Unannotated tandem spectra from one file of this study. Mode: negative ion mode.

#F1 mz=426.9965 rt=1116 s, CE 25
msms = [(137.0241,6),(220.9765,36),(221.9797,4),(235.9772,1),(247.8932,2),(266.0456,1),(266.9819,6),(267.0270,2),(288.9636,2),(291.8832,3),(313.0027,50),(314.0061,6),(314.8883,1),(333.0086,1),(334.9846,100),(335.9881,14),(358.9654,2),(359.0079,8),(383.0188,3)]

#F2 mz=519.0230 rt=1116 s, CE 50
msms = [(93.0345,5),(137.0244,17),(191.9513,2),(192.9588,1),(192.9817,6),(220.9767,9),(243.0340,80),(244.0373,8),(269.0132,100),(270.0165,11),(283.0261,2),(283.9774,4),(287.0234,5),(299.0138,2),(309.0057,66),(310.0090,16),(311.0107,1),(313.0030,81),(314.0064,10),(334.9850,52),(335.9881,10),(336.9895,1),(350.9572,1)]

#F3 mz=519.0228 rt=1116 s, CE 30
msms = [(137.0241,5),(220.9764,4),(269.0126,2),(313.0029,100),(314.0062,12),(327.9673,3),(331.0132,1),(334.9848,72),(335.9882,14),(336.9893,1),(359.0083,5),(451.0341,5)]

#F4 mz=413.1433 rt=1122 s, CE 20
msms = [(208.9532,3),(209.9267,1),(218.9823,2),(276.9407,1),(345.1552,100),(346.1586,15),(367.1376,5),(413.1426,10)]

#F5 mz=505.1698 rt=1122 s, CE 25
msms = [(75.0083,1),(93.0342,2),(111.0079,2),(113.0239,2),(116.9278,1),(137.0242,100),(138.0276,6),(334.9843,2),(345.1553,97),(346.1586,14),(505.1687,23)]

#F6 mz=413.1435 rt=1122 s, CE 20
msms = [(137.0240,3),(277.9520,2),(282.9494,3),(297.0378,1),(345.1553,100),(346.1587,16),(367.1381,6),(368.9376,6),(413.1433,10)]

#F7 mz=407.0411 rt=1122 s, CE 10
msms = [(137.0234,4),(166.9979,2),(174.9549,3),(227.0339,1),(243.0292,29),(244.0322,3),(247.0220,1),(255.0291,1),(259.0859,2),(271.1154,1),(271.9170,3),(279.9665,4),(282.0400,13),(287.0190,49),(288.0223,5),(294.9800,2),(295.0213,2),(297.0370,2),(314.8887,1),(317.0028,3),(317.0445,1),(338.9106,3),(338.9762,2),(339.0082,17),(360.8934,6),(360.9916,2),(361.9267,1),(361.9962,3),(363.0503,14),(364.0534,2),(379.0448,1),(389.0295,1),(407.0396,100)]

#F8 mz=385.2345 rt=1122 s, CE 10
msms = [(327.9669,1),(385.2334,100)]

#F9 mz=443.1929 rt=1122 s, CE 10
msms = [(327.9670,2),(385.2337,4),(396.9546,5),(443.1920,100)]

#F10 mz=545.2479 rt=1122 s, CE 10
msms = [(137.0240,81),(138.0275,3),(327.9665,2),(385.2338,6),(545.2467,100)]

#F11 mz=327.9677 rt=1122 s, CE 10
msms = [(326.9780,1),(327.0124,1),(327.9670,100)]

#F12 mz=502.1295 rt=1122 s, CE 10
msms = [(174.9550,4),(241.1549,5),(242.9424,6),(287.1626,1),(298.0406,2),(304.9120,2),(365.8878,2),(366.9067,6),(434.8696,12),(434.8985,2),(502.1284,100)]

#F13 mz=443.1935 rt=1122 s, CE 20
msms = [(289.0354,2),(327.9675,3),(375.1903,8),(376.1935,2),(385.2344,100),(386.2378,16),(396.9553,13),(397.9593,2),(407.2168,2),(443.1928,55)]

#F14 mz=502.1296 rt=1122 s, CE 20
msms = [(59.0128,5),(71.0127,4),(72.9920,6),(73.0284,1),(75.0077,3),(85.0284,5),(87.0076,3),(101.0233,6),(111.0072,1),(113.0236,11),(133.0131,3),(137.0232,4),(163.0237,3),(165.0392,5),(174.9553,14),(175.0236,5),(193.0343,6),(195.2518,1),(241.1555,10),(242.9425,1),(279.9670,1),(298.0401,4),(299.0145,1),(304.9132,19),(310.1000,1),(322.9601,2),(327.9667,3),(366.9058,15),(366.9278,4),(412.9262,6),(413.9317,1),(433.8962,1),(433.9493,3),(434.8701,8),(434.9133,1),(502.1283,100)]

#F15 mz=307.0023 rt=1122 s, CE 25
msms = [(102.9566,2),(137.0246,2),(144.9454,5),(148.0071,3),(194.9599,9),(217.0063,19),(227.0353,3),(245.0011,34),(246.0045,3),(253.0120,9),(257.9980,4),(262.9961,2),(263.0116,5),(263.0709,2),(263.8817,5),(267.0272,2),(280.9885,9),(281.8924,8),(283.9782,3),(288.0228,4),(288.9909,100),(289.9943,11),(298.9988,3),(307.0018,18)]

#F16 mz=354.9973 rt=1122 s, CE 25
msms = [(93.0346,2),(126.9051,5),(137.0247,100),(138.0277,6),(192.9819,3),(194.9832,41),(195.9863,3),(217.9521,2),(244.1750,1),(265.9806,1),(266.9737,12),(267.9778,2),(275.0560,2),(285.0086,2),(286.0160,2),(295.0224,20),(296.0259,7),(297.0380,4),(309.9666,7),(310.9640,36),(310.9874,8),(311.9670,7),(328.9978,2),(337.9518,3)]

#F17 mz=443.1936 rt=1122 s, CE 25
msms = [(137.0245,1),(291.1330,4),(327.9670,2),(353.2086,4),(375.1902,6),(376.1924,1),(385.2344,100),(386.2378,18),(396.9558,7),(397.9581,1),(399.0163,1),(443.1931,9)]

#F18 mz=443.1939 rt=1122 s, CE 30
msms = [(83.0504,2),(137.0247,1),(243.1715,4),(289.0359,1),(291.1328,8),(309.1436,1),(313.0036,1),(327.9673,3),(353.2083,16),(354.2115,2),(370.9766,3),(375.1898,3),(385.2343,100),(386.2377,21),(396.9556,5)]

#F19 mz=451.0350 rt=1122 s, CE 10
msms = [(313.0024,3),(361.0342,1),(451.0338,100)]

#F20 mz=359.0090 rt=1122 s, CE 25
msms = [(137.0242,3),(219.9467,3),(220.9482,1),(220.9766,9),(221.9801,1),(243.0338,1),(269.0130,14),(270.0165,1),(287.0234,1),(313.0028,100),(314.0062,12),(331.0134,1)]

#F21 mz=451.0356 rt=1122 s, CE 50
msms = [(93.0346,5),(137.0244,10),(192.9818,2),(243.0339,100),(244.0373,10),(269.0132,36),(270.0166,4),(287.0239,2),(309.0056,2),(313.0030,10),(314.0064,1)]

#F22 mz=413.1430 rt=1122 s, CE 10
msms = [(276.9409,2),(286.9692,1),(344.9264,1),(345.1548,28),(346.0637,1),(346.1581,4),(367.1369,3),(368.9754,1),(413.1422,100)]

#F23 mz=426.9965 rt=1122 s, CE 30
msms = [(137.0241,9),(138.0273,2),(192.9814,1),(203.9035,3),(220.9765,54),(221.9799,5),(228.9182,1),(235.9772,2),(247.8933,3),(266.9819,2),(267.0271,2),(269.0127,3),(291.8834,2),(309.0051,1),(313.0028,65),(314.0062,8),(314.8885,2),(334.9847,100),(335.9881,14),(357.9234,2),(358.9650,2),(359.0073,1),(383.0192,4)]

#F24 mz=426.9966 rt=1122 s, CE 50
msms = [(78.9587,2),(85.0294,2),(93.0345,11),(126.9046,1),(137.0243,21),(138.0273,3),(167.0023,3),(191.9513,6),(192.9593,4),(192.9818,44),(193.9849,4),(194.9772,3),(194.9974,25),(196.0005,1),(219.8985,3),(220.9767,54),(221.9799,6),(222.0557,2),(243.0339,65),(244.0371,7),(269.0132,44),(270.0165,5),(272.0475,5),(283.0262,9),(288.9095,2),(309.0056,100),(310.0090,13),(313.0029,20),(314.0060,2),(334.9849,31),(335.9881,4),(357.0418,4)]

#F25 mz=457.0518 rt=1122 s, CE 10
msms = [(137.0237,3),(296.0252,1),(297.0373,100),(298.0407,12),(319.0069,2),(327.9670,3),(457.0494,3)]

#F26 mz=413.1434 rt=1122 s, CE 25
msms = [(75.0090,2),(113.0245,3),(208.9535,1),(345.1552,100),(346.1587,15),(367.1378,3)]

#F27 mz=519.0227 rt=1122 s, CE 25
msms = [(137.0242,6),(220.9764,3),(313.0029,87),(314.0060,11),(327.9670,5),(334.9847,100),(335.9881,18),(350.9565,1),(359.0081,25),(360.0115,3),(451.0341,21),(452.0377,4),(473.0134,1)]

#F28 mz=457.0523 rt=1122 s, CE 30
msms = [(93.0344,2),(137.0243,100),(138.0276,6),(283.9774,1),(295.0223,1),(296.0254,2),(297.0383,10),(298.0411,1),(319.0071,2),(327.9674,16)]

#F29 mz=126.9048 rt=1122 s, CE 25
msms = [(83.9305,1),(126.9047,100)]

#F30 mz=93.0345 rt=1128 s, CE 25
msms = [(65.0395,2),(93.0343,100)]

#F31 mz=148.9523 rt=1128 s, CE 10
msms = [(89.0240,1),(93.0342,31),(94.0372,1),(104.9284,2),(118.9655,1),(130.9655,1),(132.9343,1),(148.9521,100)]

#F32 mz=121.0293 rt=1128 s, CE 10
msms = [(61.9879,1),(121.0292,100)]

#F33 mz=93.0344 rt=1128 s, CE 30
msms = [(65.0395,6),(93.0343,100)]

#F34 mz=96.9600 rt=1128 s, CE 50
msms = [(78.9588,5),(79.9571,100),(96.9598,36)]

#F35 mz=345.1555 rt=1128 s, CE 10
msms = [(208.9529,1),(276.9406,1),(345.1548,100)]

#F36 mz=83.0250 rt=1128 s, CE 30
msms = [(68.0014,43),(83.0249,100)]

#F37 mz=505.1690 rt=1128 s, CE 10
msms = [(137.0235,2),(345.1550,1),(505.1682,100)]

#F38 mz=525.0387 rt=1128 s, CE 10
msms = [(137.0238,4),(175.0237,3),(297.0370,100),(298.0407,10),(327.9664,3),(365.0240,3),(457.0502,3),(457.9237,6),(525.0368,2)]

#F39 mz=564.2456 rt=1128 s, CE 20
msms = [(89.0232,1),(112.9843,3),(113.0229,2),(157.0109,7),(174.9548,2),(224.9980,2),(248.9585,1),(291.8827,3),(292.9857,5),(304.9130,5),(359.8703,6),(359.9094,1),(360.1014,4),(360.8929,2),(360.9729,2),(427.8571,2),(427.9316,3),(428.8795,2),(434.8708,2),(564.2441,100)]

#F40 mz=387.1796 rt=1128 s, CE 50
msms = [(83.0498,4),(100.9536,1),(126.9042,1),(136.8938,1),(144.9590,6),(146.9606,2),(255.1754,2),(273.1857,7),(275.2014,13),(276.2054,2),(319.1912,100),(320.1947,17)]

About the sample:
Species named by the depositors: Homo sapiens
Data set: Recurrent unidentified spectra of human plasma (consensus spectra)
